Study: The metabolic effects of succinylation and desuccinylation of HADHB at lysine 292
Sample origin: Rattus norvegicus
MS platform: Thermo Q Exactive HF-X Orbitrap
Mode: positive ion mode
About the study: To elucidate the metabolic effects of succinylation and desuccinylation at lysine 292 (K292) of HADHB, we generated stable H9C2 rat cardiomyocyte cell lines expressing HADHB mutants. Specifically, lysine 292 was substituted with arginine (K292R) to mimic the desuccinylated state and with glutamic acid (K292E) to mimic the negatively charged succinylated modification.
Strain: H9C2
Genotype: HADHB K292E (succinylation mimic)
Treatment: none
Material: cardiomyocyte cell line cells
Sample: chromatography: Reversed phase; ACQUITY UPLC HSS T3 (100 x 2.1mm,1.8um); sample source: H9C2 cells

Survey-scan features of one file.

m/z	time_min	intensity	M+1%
251.1646	5.94	2.0e6	-
151.1478	5.94	1.6e6	-
483.3259	5.94	1.5e6	-
358.3683	5.94	1.2e6	-
161.1325	5.95	1.8e6	-
332.3158	5.95	1.7e6	-
131.0856	5.95	1.5e6	-
342.2824	5.97	7.5e6	-
551.2910	5.97	6.3e6	41
205.0864	5.97	5.7e6	-
267.1625	5.97	5.4e6	31
347.1467	5.97	4.6e6	-
432.2946	5.97	4.2e6	-
246.1590	5.97	3.4e6	-
510.2674	5.97	2.7e6	-
185.1326	5.97	2.2e6	-
827.7379	5.97	1.9e6	-
94.5771	5.97	1.8e6	-
129.0699	5.97	1.8e6	-
488.3502	5.97	1.4e6	-
99.0808	5.97	1.2e6	-
78.1758	5.97	9.1e5	-
91.8464	5.98	9.8e6	-
245.1536	5.98	8.1e6	-
789.6113	5.98	7.7e6	68
177.0909	5.98	7.5e6	-
91.7386	5.98	6.5e6	-
84.0812	5.98	6.1e6	-
217.1885	5.98	6.0e6	-
89.8200	5.98	5.9e6	-
94.3224	5.98	5.6e6	-
233.1541	5.98	5.1e6	-
247.1686	5.98	5.1e6	-
91.8502	5.98	4.6e6	-
247.1330	5.98	4.3e6	-
323.2665	5.98	4.3e6	-
89.8233	5.98	4.2e6	-
313.2153	5.98	4.1e6	-
261.1847	5.98	4.0e6	-
219.1867	5.98	3.9e6	-
94.3263	5.98	3.8e6	-
91.9581	5.98	3.7e6	-
206.4017	5.98	3.7e6	-
248.1749	5.98	3.6e6	-
821.6110	5.98	3.5e6	-
259.1690	5.98	3.5e6	-
881.5484	5.98	3.5e6	-
93.6267	5.98	3.3e6	-
340.2723	5.98	3.2e6	-
225.1486	5.98	3.2e6	-
205.1227	5.98	3.2e6	-
163.1414	5.98	3.1e6	-
206.4137	5.98	2.9e6	-
258.2285	5.98	2.8e6	-
373.2744	5.98	2.8e6	-
841.6520	5.98	2.8e6	-
355.2645	5.98	2.8e6	-
357.2755	5.98	2.7e6	-
259.2359	5.98	2.7e6	-
206.6532	5.98	2.6e6	-
243.2054	5.98	2.5e6	-
93.7384	5.98	2.3e6	-
115.0544	5.98	2.2e6	-
273.1855	5.98	2.2e6	-
231.2041	5.98	2.1e6	-
90.0711	5.98	2.1e6	-
90.0743	5.98	2.1e6	-
147.1173	5.98	2.0e6	-
89.5688	5.98	2.0e6	-
133.1015	5.98	2.0e6	-
91.9615	5.98	2.0e6	-
107.5841	5.98	2.0e6	-
227.1427	5.98	1.9e6	-
107.5881	5.98	1.9e6	-
206.6645	5.98	1.8e6	-
157.1011	5.98	1.8e6	-
117.0704	5.98	1.6e6	-
502.3668	5.98	1.4e6	-
304.2839	5.98	1.3e6	-
435.3004	5.99	6.9e6	39
718.5832	5.99	4.0e6	-
413.3204	5.99	3.9e6	-
923.6116	5.99	2.4e6	87
473.3539	5.99	2.3e6	-
508.2687	5.99	2.0e6	-
199.1480	5.99	1.7e6	-
400.1965	6.00	4.8e6	20
429.3416	6.00	2.7e6	-
405.1535	6.00	2.6e6	-
246.6500	6.00	2.2e6	-
197.1535	6.00	1.5e6	-
217.1592	6.02	6.4e6	-
249.1489	6.02	4.4e6	-
397.2158	6.02	4.0e6	-
297.1678	6.02	2.7e6	-
163.0751	6.02	1.9e6	-
129.1277	6.02	1.9e6	-
283.1903	6.02	1.8e6	-
241.1802	6.02	1.7e6	-
239.2120	6.02	1.5e6	-
90.5266	6.02	1.4e6	-
195.1229	6.02	1.4e6	-
430.1954	6.02	1.3e6	-
272.2581	6.02	1.3e6	-
111.0253	6.02	1.2e6	-
233.1177	6.03	9.9e6	16
511.2972	6.03	9.0e6	42
177.1272	6.03	4.1e6	-
275.1857	6.03	4.0e6	-
168.1385	6.03	3.0e6	-
141.0913	6.03	3.0e6	-
159.1169	6.03	2.7e6	-
249.2063	6.03	2.1e6	-
403.2269	6.03	1.6e6	-
128.0709	6.03	1.4e6	-
284.2217	6.03	1.4e6	-
140.0684	6.03	1.4e6	-
193.1228	6.03	1.4e6	-
121.0649	6.03	1.3e6	-
268.9980	6.03	1.3e6	-
195.0652	6.03	1.1e6	-
151.0617	6.03	1.0e6	-
110.0249	6.03	8.6e5	-
298.2733	6.04	9.4e6	23
325.1683	6.04	6.1e6	35
271.1880	6.04	1.7e6	-
649.3273	6.04	1.2e6	-
227.1646	6.04	1.1e6	-
236.1729	6.04	1.0e6	-
183.1743	6.04	9.1e5	-
751.5520	6.05	3.4e6	-
610.1865	6.05	1.4e6	-
171.1376	6.05	1.4e6	-
284.0980	6.05	1.2e6	-
278.1753	6.05	1.2e6	-
177.1638	6.05	9.5e5	-
379.0278	6.07	1.5e6	-
325.2007	6.07	8.5e5	-
152.0164	6.07	8.1e5	-
198.0174	6.07	7.9e5	-
200.2373	6.08	1.0e6	-
335.2218	6.08	8.1e5	-
467.2986	6.08	7.7e5	-
211.1696	6.09	2.7e6	-
184.1696	6.09	2.4e6	-
226.1802	6.09	1.8e6	-
146.0813	6.09	1.1e6	-
241.1044	6.09	1.0e6	-
171.0764	6.09	9.4e5	-
217.1057	6.09	8.8e5	-
363.3301	6.09	8.2e5	-
286.2744	6.10	4.3e6	23
213.1964	6.10	3.5e6	-
447.2026	6.10	3.3e6	-
299.3053	6.10	2.8e6	-
258.2062	6.10	2.7e6	-
774.5955	6.10	2.0e6	-
265.1798	6.10	1.7e6	-
308.0907	6.10	1.3e6	-
143.1071	6.10	1.0e6	-
406.3515	6.10	9.4e5	-
268.2628	6.12	2.9e6	-
235.1329	6.12	1.1e6	-
150.0269	6.12	1.0e6	-
151.0969	6.12	9.8e5	-
153.0771	6.12	6.7e5	-
217.1215	6.13	7.3e6	-
242.2111	6.13	1.7e6	-
454.2926	6.13	1.7e6	-
130.1592	6.13	1.2e6	-
275.2399	6.13	1.1e6	-
142.1226	6.13	1.0e6	-
307.1893	6.13	1.0e6	-
122.0605	6.13	8.7e5	-
146.9805	6.13	7.9e5	-
506.2879	6.13	6.9e5	-
301.0830	6.14	7.5e6	-
303.0807	6.14	2.6e6	-
191.1064	6.14	1.8e6	-
471.2278	6.14	1.2e6	-
106.0656	6.14	1.0e6	-
95.0689	6.14	9.0e5	-
196.0170	6.14	8.2e5	-
199.1330	6.14	7.9e5	-
313.2742	6.14	7.1e5	-
475.2382	6.15	9.2e6	37
123.1169	6.15	5.8e6	-
169.1222	6.15	3.2e6	-
151.1117	6.15	2.6e6	-
190.0497	6.15	2.5e6	-
774.6070	6.15	2.3e6	-
213.1484	6.15	1.5e6	-
311.2216	6.15	1.0e6	-
81.0535	6.15	9.9e5	-
381.3130	6.15	9.7e5	-
267.1954	6.17	3.5e6	-
466.2921	6.17	3.0e6	31
315.1430	6.17	2.0e6	-
424.2253	6.17	1.2e6	-
498.2821	6.17	1.2e6	-
